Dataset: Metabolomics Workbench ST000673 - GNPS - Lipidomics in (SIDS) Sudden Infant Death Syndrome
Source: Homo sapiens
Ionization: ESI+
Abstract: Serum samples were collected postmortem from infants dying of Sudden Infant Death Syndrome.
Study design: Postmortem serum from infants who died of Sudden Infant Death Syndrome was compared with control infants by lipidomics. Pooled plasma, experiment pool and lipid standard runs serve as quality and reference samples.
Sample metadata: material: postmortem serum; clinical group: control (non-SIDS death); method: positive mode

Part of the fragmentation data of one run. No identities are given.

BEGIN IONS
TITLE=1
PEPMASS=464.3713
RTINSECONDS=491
464.3668 999
447.3391 238
447.1212 477
434.3213 94
418.3763 46
413.8250 69
413.8086 138
404.3115 91
391.2950 89
343.0069 188
171.1419 369
163.0667 58
149.0141 83
74.0983 995
END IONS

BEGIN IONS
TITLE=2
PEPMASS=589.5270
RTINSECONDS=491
589.5239 999
370.3466 122
199.1410 26
59.0634 286
END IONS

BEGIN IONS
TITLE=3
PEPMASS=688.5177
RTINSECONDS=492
688.5151 999
686.4001 24
671.5701 38
671.5440 77
671.4923 32
653.5575 108
653.5419 32
630.5855 23
503.3144 74
503.2941 74
387.2874 140
367.3171 30
341.3053 661
313.2529 79
309.1877 24
295.2394 66
271.2468 28
175.0953 24
133.0854 50
END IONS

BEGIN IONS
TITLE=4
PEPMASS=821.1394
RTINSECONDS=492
821.1498 999
818.6942 57
818.5326 28
817.6687 71
806.5695 112
803.6719 28
802.6748 126
791.6272 191
763.6214 79
763.5959 21
762.6240 150
761.6295 14
640.6074 13
633.5005 12
632.6322 62
631.6208 25
612.6130 37
612.5907 37
606.6278 61
392.3916 29
264.2572 24
184.0706 137
END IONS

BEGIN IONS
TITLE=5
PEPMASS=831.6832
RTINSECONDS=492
831.6814 999
827.6953 14
827.6722 10
826.6774 7
825.6666 23
824.6621 41
823.6649 42
813.6933 45
813.6648 30
788.5680 24
779.6130 10
773.6221 18
772.5835 8
765.5784 7
752.5807 22
690.5962 11
669.6511 11
668.6194 11
648.5500 6
641.6116 12
184.0721 114
59.0621 16
END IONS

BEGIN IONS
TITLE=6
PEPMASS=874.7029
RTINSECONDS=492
816.6478 999
815.7083 48
815.5878 89
787.6711 101
787.5976 89
689.6448 75
547.4653 36
184.0721 360
END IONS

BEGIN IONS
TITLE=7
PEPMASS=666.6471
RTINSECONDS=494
666.6377 999
649.5621 103
648.6303 172
631.5530 177
630.6100 13
589.5208 35
551.5041 12
379.2789 13
369.2992 24
367.2835 22
365.2937 46
364.2897 67
363.2910 30
343.3088 43
342.3077 80
341.3055 42
337.2720 13
300.2896 14
291.2596 14
290.2531 22
264.2694 13
59.0636 40
END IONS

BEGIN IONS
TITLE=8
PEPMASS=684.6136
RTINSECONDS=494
684.6096 999
648.6126 32
88.1125 23
74.0988 148
END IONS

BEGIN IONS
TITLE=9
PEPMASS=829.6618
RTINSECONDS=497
824.6694 94
823.6605 999
811.6861 113
776.5898 247
770.4767 67
764.5830 245
652.6087 59
652.5804 37
640.5881 69
631.6143 32
185.0752 123
184.0729 885
END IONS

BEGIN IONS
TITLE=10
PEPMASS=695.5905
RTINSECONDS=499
695.5821 999
580.5351 465
59.0636 120
END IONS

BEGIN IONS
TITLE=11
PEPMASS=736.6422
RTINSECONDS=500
736.6414 999
719.5924 32
701.5954 13
701.5690 30
585.4730 6
447.2761 5
433.2615 6
431.2866 15
186.0691 7
185.0776 7
184.0723 20
178.9948 6
100.1132 165
83.0863 13
END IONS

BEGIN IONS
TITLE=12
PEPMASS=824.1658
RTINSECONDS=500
824.1659 193
812.6499 60
812.5993 41
811.6650 53
810.6417 88
765.5974 733
764.5903 999
641.6006 398
640.5949 630
184.0728 260
END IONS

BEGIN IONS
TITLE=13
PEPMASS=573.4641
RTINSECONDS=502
573.4603 999
556.5409 277
538.5255 544
372.2338 50
314.2784 189
313.2726 307
59.0636 329
END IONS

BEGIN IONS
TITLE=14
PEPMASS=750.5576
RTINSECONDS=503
750.5526 999
617.1733 36
579.5152 21
519.4382 89
491.4132 27
451.3484 15
184.0677 16
88.1136 486
END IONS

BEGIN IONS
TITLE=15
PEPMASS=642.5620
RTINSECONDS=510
625.5681 67
607.5558 999
565.5131 66
523.4727 60
509.4605 34
481.4276 43
453.3885 45
425.3674 51
397.3277 63
383.3106 60
369.2993 197
355.2852 139
343.3105 86
342.3092 111
341.3010 124
340.2924 84
339.2863 54
313.2769 47
END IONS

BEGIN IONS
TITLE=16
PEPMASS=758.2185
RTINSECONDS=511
758.2191 999
741.2117 6
503.1037 124
474.9998 5
429.0862 83
415.0352 44
369.1216 5
355.0690 48
341.0167 67
326.9647 10
295.1015 6
281.0501 146
267.0020 7
221.0842 34
207.0329 12
184.0725 50
147.0645 17
END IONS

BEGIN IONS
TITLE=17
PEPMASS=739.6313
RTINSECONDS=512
739.6284 999
737.1819 9
722.5683 18
722.4943 55
680.4836 103
648.6251 9
624.4948 43
556.5388 24
556.5042 57
522.4535 39
282.2804 34
132.1430 16
101.1082 7
88.1173 26
59.0647 68
END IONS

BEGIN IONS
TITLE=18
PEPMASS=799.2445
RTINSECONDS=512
782.6406 148
782.5629 999
782.5359 49
781.5295 197
760.5804 864
760.5522 340
758.5668 97
740.5619 48
392.2808 242
391.2720 104
184.0746 906
59.0662 183
END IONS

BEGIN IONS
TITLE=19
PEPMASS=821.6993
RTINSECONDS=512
821.7013 999
805.5374 20
803.6578 6
763.5967 40
762.6300 178
762.5877 22
638.6377 63
638.6070 9
614.6194 5
608.6254 12
184.0727 15
59.0638 9
END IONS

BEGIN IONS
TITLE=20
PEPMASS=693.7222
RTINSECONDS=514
693.7232 246
676.5959 242
658.5827 999
648.6270 160
630.6138 264
606.6126 67
578.5158 51
396.3564 138
395.3553 181
394.3378 146
393.3376 145
366.3086 48
340.2932 167
339.2911 147
338.2761 147
337.2742 123
262.2559 69
88.1139 129
END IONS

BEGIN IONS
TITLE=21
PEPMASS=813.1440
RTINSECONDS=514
810.6497 64
810.5966 99
809.6450 96
795.6600 53
788.6019 92
787.6420 52
778.6151 39
184.0723 999
166.0600 33
END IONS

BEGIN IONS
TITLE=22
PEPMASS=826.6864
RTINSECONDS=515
816.7034 107
815.6964 999
808.7009 73
778.6059 302
654.6085 147
646.6479 38
184.0724 306
END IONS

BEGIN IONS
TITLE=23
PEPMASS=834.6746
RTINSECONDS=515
834.6679 999
815.7004 9
805.1326 27
799.6763 113
781.6519 10
776.6517 13
775.5127 16
774.5845 11
697.5406 8
651.5738 18
651.5252 14
632.6270 27
614.6259 11
599.4984 23
547.4677 17
545.4597 9
537.4501 25
521.4569 40
518.8568 10
517.4207 16
261.2218 8
184.0724 42
END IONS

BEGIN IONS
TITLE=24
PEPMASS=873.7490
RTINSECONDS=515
815.6948 999
786.6025 59
184.0728 153
END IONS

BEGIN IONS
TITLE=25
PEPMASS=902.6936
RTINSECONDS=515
902.6944 999
885.7256 13
867.6948 5
815.6933 127
631.4924 12
629.4702 17
605.4731 16
603.4568 10
575.5005 11
184.0732 109
END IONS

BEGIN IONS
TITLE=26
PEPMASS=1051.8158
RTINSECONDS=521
1051.8108 608
1034.8051 44
661.5350 999
627.5312 39
413.2654 298
END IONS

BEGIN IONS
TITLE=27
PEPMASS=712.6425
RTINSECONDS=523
712.6365 999
677.6463 11
518.4257 6
493.4347 8
439.3760 11
427.2832 17
414.2605 6
89.1165 6
88.1140 12
74.0984 132
END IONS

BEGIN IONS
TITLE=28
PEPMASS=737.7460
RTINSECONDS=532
737.7463 999
650.6416 112
632.6321 329
614.6198 29
264.2675 58
88.1136 392
END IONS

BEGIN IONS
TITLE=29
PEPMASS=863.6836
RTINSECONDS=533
863.6753 999
837.6681 17
828.7085 303
810.7084 25
804.6330 19
804.5982 16
762.6042 19
680.6272 12
602.5146 15
600.4963 15
592.5114 14
581.4201 21
576.5139 17
574.4915 63
573.4860 27
572.4735 27
566.4482 17
550.4875 31
549.4884 29
548.4788 47
546.4570 32
545.4536 23
END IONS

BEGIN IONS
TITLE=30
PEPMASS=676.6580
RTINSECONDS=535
676.6514 493
658.6443 999
640.6323 101
617.1769 133
616.1732 258
292.2983 82
282.2776 49
264.2676 239
252.2691 31
END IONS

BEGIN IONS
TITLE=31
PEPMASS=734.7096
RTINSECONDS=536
717.5996 213
699.5900 93
601.5143 84
573.4830 50
545.4550 180
519.4391 129
517.4228 999
491.4082 51
489.3928 121
463.3761 46
439.3769 732
437.3616 209
435.3462 84
411.3451 39
317.2467 37
261.2212 95
257.2108 32
183.1744 40
END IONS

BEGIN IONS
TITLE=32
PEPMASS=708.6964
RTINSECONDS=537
691.5812 34
549.4866 162
521.4545 787
519.4371 269
495.4414 32
493.4232 298
491.4078 623
467.4082 999
465.3922 172
463.3773 199
439.3768 102
437.3611 141
435.3442 152
411.3463 159
409.3311 396
257.2097 38
END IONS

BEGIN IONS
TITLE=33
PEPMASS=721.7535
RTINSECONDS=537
721.7498 999
704.6329 24
704.6099 32
703.6677 37
686.6138 221
634.6647 55
634.6396 99
616.6343 21
606.5375 30
580.5323 81
451.2210 17
424.3900 38
423.3816 20
422.3806 18
422.3636 20
421.3667 23
370.3512 59
340.2916 27
339.2881 42
337.2673 29
184.0748 28
88.1132 299
END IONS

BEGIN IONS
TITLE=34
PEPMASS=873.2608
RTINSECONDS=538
873.2637 598
815.6927 45
815.6660 35
786.5968 999
785.5897 42
184.0719 132
59.0629 30
END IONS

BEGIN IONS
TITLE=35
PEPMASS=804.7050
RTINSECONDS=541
804.6969 999
787.6415 34
745.4719 19
621.4830 15
603.5306 10
601.5201 40
575.4982 51
573.4915 12
573.4768 8
559.4399 9
547.4752 18
545.4528 24
521.4531 43
495.4333 12
493.4236 86
414.2635 8
413.2692 9
184.0728 17
88.1131 216
END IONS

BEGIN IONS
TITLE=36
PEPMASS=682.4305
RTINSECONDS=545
665.6207 300
665.4551 999
647.6045 483
647.5803 312
622.2083 32
622.1688 129
609.4062 191
609.3848 175
552.3467 91
521.4512 88
493.4382 115
493.4114 215
465.3906 469
439.3848 81
411.3344 157
409.3376 353
383.3581 265
383.3062 227
369.3730 50
369.3404 99
367.3413 99
339.2888 48
END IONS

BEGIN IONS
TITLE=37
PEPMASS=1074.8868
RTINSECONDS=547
1074.8822 219
715.5786 49
684.6133 999
551.5035 48
523.4691 35
495.4380 196
467.4046 244
439.3722 78
411.3454 202
391.2852 77
END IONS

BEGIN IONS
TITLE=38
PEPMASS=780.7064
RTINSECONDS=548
780.7000 999
577.5160 58
549.4853 113
521.4545 94
88.1136 781
END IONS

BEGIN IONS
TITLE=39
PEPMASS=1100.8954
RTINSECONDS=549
1100.8992 107
710.6249 999
521.4547 82
493.4239 168
439.3769 63
411.3455 89
391.2820 46
END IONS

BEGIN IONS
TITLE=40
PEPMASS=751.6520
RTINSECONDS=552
751.6513 999
741.5917 7
520.4437 6
88.1131 15
59.0630 120
END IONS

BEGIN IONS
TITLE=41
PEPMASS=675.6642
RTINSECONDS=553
675.6619 91
658.6364 72
642.6668 177
642.2874 77
642.0864 42
641.6868 41
640.6249 999
360.3506 358
END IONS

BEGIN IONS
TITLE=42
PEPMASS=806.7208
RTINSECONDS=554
806.7126 999
789.6600 22
702.6049 20
603.5326 144
577.5176 24
575.5024 342
549.4874 51
547.4683 85
521.4528 29
519.4395 16
495.4402 13
184.0734 26
88.1141 310
END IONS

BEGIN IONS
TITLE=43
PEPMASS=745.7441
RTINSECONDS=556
745.7349 999
727.6355 40
727.6020 18
604.5345 32
573.4805 37
545.4734 30
545.4438 46
517.4290 44
491.4072 18
467.4147 37
184.0707 32
88.1135 465
88.0763 45
END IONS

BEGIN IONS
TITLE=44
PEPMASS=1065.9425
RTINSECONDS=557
1065.9546 174
1034.7314 33
921.7271 41
794.6429 38
782.5383 67
768.6082 79
767.6017 311
675.6628 262
658.6245 35
641.5937 60
640.6230 456
391.2839 999
347.2620 44
184.0734 35
149.0218 79
END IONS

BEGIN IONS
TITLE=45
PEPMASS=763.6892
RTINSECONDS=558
746.6344 452
728.6234 191
602.5205 211
574.4891 426
573.4848 128
548.4735 145
546.4577 999
545.4545 403
520.4429 423
519.4395 192
518.4272 704
517.4238 330
492.4118 175
490.3958 184
489.3916 99
468.4119 852
467.4086 585
466.3960 477
465.3928 303
464.3803 197
463.3766 129
440.3805 100
END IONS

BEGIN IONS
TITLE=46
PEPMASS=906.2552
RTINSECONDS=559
906.2526 999
870.7195 9
578.5361 6
503.1226 5
503.1026 15
429.0885 166
415.0327 10
400.9801 6
369.1216 9
355.0687 135
341.0157 52
295.0976 12
281.0503 43
266.9998 12
221.0830 33
207.0337 13
184.0724 60
147.0646 6
END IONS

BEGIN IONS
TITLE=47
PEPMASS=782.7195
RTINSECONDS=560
782.7185 999
723.5300 16
723.4913 66
599.4988 61
577.5140 35
523.4715 48
184.0741 397
88.1141 251
END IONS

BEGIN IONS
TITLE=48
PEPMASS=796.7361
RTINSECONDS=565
796.7333 999
102.1291 654
END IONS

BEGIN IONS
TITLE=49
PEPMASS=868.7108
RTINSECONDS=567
868.7026 999
851.7582 130
833.7458 118
808.5480 35
743.6176 16
595.5214 25
594.5102 16
580.5381 11
579.5218 236
578.5196 226
577.5126 208
576.4999 57
575.4979 22
567.4989 23
553.5069 26
552.5044 20
551.4975 192
550.4869 105
549.4846 55
523.4572 12
495.4345 16
184.0718 14
END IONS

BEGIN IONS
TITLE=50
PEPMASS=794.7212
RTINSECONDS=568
794.7172 999
792.0594 8
777.7320 7
594.4512 8
566.4228 8
490.3954 11
468.4060 9
184.0729 13
100.1129 11
74.0985 231
END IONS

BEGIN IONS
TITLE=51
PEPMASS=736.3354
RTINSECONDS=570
719.5989 59
719.5613 36
701.5804 146
611.2486 32
575.5025 54
551.4971 46
549.4818 90
547.4700 112
521.4527 93
519.4383 999
495.4381 200
493.4199 61
491.4109 156
467.4120 31
465.3970 70
463.3762 127
439.3759 742
437.3565 71
431.2882 34
184.0719 84
178.9991 30
END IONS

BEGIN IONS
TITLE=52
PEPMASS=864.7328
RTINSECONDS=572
847.6847 471
829.6933 41
649.5175 107
647.5006 295
623.5024 59
621.4861 61
591.4964 708
577.5179 307
567.4385 231
565.4815 424
563.4651 62
551.5012 203
549.4859 63
545.4547 38
543.4381 428
521.4549 39
519.4396 999
517.4243 38
339.2880 37
311.2375 95
293.2257 41
257.2106 72
END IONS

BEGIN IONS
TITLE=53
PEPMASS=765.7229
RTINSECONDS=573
748.6496 93
604.5352 88
576.5035 731
575.5002 288
550.4894 103
548.4725 841
547.4695 423
522.4576 249
521.4530 113
520.4413 726
519.4383 421
496.4426 74
495.4393 38
494.4262 191
493.4235 97
492.4108 552
491.4076 349
468.4100 999
467.4069 749
466.3958 284
465.3919 184
263.2365 60
END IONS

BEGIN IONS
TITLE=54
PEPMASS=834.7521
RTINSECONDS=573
834.7440 999
817.6842 22
603.5310 102
577.5171 103
575.4997 134
549.4842 32
523.4680 36
88.1134 609
END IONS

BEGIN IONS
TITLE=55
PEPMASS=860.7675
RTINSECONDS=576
860.7623 999
843.7028 26
603.5314 46
601.5180 138
575.5023 64
549.4872 105
88.1135 576
END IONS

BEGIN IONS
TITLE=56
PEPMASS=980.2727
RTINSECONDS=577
980.2744 999
963.7188 121
963.2608 8
963.2352 5
898.6950 8
822.6600 24
821.6555 13
655.4955 12
503.1083 87
429.0872 100
415.0380 21
369.1240 10
355.0684 66
341.0175 36
295.1004 10
291.2305 10
281.0501 70
267.0003 8
221.0836 26
207.0330 10
147.0653 5
END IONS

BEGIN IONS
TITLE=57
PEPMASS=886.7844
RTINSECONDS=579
886.7767 999
869.7190 42
601.5183 54
599.5005 24
575.5019 177
88.1137 496
END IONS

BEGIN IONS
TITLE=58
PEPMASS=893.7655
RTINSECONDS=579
876.7144 999
858.7086 140
806.5686 75
650.5258 54
622.4941 58
620.5336 215
619.5281 108
600.5051 226
599.5012 102
598.4904 898
597.4874 442
596.4760 636
595.4713 305
594.5154 468
593.5140 205
592.5031 64
578.5231 303
577.5212 162
574.4899 58
572.4773 137
571.4694 105
546.4601 85
END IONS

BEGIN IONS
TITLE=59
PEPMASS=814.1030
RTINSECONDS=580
797.6686 143
629.5498 38
627.5402 45
575.5062 127
571.4792 60
547.4720 50
519.4345 92
493.4246 105
313.2692 50
184.0732 999
125.0016 36
88.1135 55
END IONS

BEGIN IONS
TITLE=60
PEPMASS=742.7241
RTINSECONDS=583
553.5109 164
552.5071 82
525.4783 999
524.4752 737
523.4728 212
497.4473 919
496.4442 783
495.4416 251
469.4164 744
468.4131 771
467.4094 285
441.3839 50
440.3818 57
END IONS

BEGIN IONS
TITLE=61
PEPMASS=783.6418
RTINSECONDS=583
783.6452 999
723.6488 8
600.5114 6
583.4681 9
551.5010 11
523.4753 40
495.4441 38
467.4105 28
185.0739 20
184.0741 76
60.0832 22
60.0634 5
59.0634 48
END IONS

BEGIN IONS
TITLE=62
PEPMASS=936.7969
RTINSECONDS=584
936.7895 999
919.7401 43
919.6264 34
772.6506 19
740.6777 7
649.5172 36
627.5291 16
625.5167 115
623.4977 15
615.4877 12
601.5165 8
599.4970 10
495.4337 6
468.4106 5
339.2880 12
214.1553 6
88.1129 114
END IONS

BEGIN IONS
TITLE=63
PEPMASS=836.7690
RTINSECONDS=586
836.7597 999
605.5475 66
577.5152 315
549.4829 31
88.1139 774
END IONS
